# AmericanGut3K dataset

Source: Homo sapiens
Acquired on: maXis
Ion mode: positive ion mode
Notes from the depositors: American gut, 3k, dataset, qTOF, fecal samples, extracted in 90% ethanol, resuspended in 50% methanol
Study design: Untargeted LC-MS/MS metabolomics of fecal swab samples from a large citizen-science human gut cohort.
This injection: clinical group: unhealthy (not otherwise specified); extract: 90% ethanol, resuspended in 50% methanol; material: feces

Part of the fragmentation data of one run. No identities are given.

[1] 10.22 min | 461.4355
Peak m/z: 85.103; 111.041; 169.060; 209.135; 261.923; 283.026; 390.380; 459.307; 461.439
I: 10; 11; 7; 7; 6; 5; 8; 6; 100

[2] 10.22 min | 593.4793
Peak m/z: 83.084; 133.088; 168.076; 239.241; 309.328; 310.314; 313.269; 326.071; 339.304; 366.268; 402.961; 574.441; 575.026; 577.527; 590.394; 590.457
I: 57; 52; 57; 45; 38; 100; 88; 100; 86; 43; 43; 48; 45; 43; 95; 50

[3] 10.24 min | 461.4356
Peak m/z: 164.153; 173.133; 192.174; 225.042; 277.296; 357.190; 452.810; 458.255; 461.433
I: 8; 9; 7; 9; 6; 6; 6; 9; 100

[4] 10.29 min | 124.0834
Peak m/z: 83.061; 124.086
I: 3; 100

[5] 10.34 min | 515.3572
Peak m/z: 88.075; 98.983; 116.052; 221.148; 223.100; 274.277; 283.271; 356.778; 383.156; 426.795; 457.322; 473.488; 494.848; 511.356; 513.367; 515.355
I: 7; 7; 6; 4; 9; 5; 5; 7; 4; 4; 5; 6; 7; 5; 5; 100

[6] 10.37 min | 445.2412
Peak m/z: 149.021; 180.064; 229.002; 237.098; 244.208; 245.077; 248.075; 321.174; 341.190; 353.177; 381.908; 389.709; 390.212; 399.236; 400.228; 401.242; 443.299; 443.334; 445.243
I: 7; 6; 7; 5; 5; 6; 11; 6; 6; 6; 7; 7; 8; 15; 8; 4; 20; 16; 100

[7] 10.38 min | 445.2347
Peak m/z: 186.130; 192.996; 217.017; 221.120; 261.136; 350.247; 352.692; 354.679; 385.716; 389.701; 390.206; 390.693; 399.236; 404.218; 407.285; 429.102; 436.234; 443.298; 443.331
I: 48; 47; 48; 30; 30; 37; 65; 55; 62; 52; 47; 47; 62; 45; 27; 37; 32; 90; 100

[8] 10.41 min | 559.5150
Peak m/z: 140.041; 145.092; 203.128; 245.233; 265.156; 279.230; 283.262; 295.204; 299.132; 366.196; 411.263; 415.306; 433.525; 511.390; 515.323; 541.423; 548.300; 555.399; 556.409; 556.607; 557.354; 559.515
I: 8; 7; 9; 7; 11; 6; 9; 13; 8; 7; 8; 9; 9; 8; 30; 8; 9; 7; 6; 9; 6; 100

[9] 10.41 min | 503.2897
Peak m/z: 95.080; 156.074; 245.218; 299.145; 312.302; 399.239; 411.271; 457.278; 459.281; 460.984; 471.138; 500.362; 501.332; 501.360; 501.486; 503.287
I: 6; 5; 6; 4; 6; 5; 4; 21; 6; 6; 5; 8; 10; 9; 6; 100

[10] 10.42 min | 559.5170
Peak m/z: 87.039; 121.102; 124.091; 124.116; 137.056; 145.089; 146.105; 208.170; 233.212; 265.187; 283.264; 295.128; 320.140; 322.303; 329.197; 399.261; 411.268; 457.271; 473.269; 484.275; 500.976; 503.290; 511.379; 515.313; 541.548; 556.365; 556.444; 557.176; 557.378; 557.526; 557.852; 559.520
I: 5; 7; 5; 4; 5; 3; 7; 4; 6; 8; 5; 4; 4; 5; 5; 3; 5; 10; 3; 4; 6; 6; 6; 12; 4; 4; 6; 4; 7; 3; 4; 100

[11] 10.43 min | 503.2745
Peak m/z: 133.972; 241.110; 310.317; 339.282; 371.161; 399.223; 437.199; 457.272; 458.278; 485.345; 500.550; 501.345; 501.382
I: 24; 28; 26; 22; 25; 24; 26; 100; 24; 17; 21; 72; 75

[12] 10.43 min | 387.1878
Peak m/z: 85.097; 95.084; 150.099; 167.993; 194.996; 209.077; 216.962; 220.207; 339.082; 340.362; 355.013; 367.281; 385.250
I: 35; 30; 39; 22; 56; 30; 27; 31; 46; 46; 30; 20; 100

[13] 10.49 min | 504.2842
Peak m/z: 80.947; 283.082; 333.208; 344.289; 387.250; 399.230; 457.278; 501.771; 504.286
I: 16; 14; 18; 11; 18; 22; 35; 30; 100
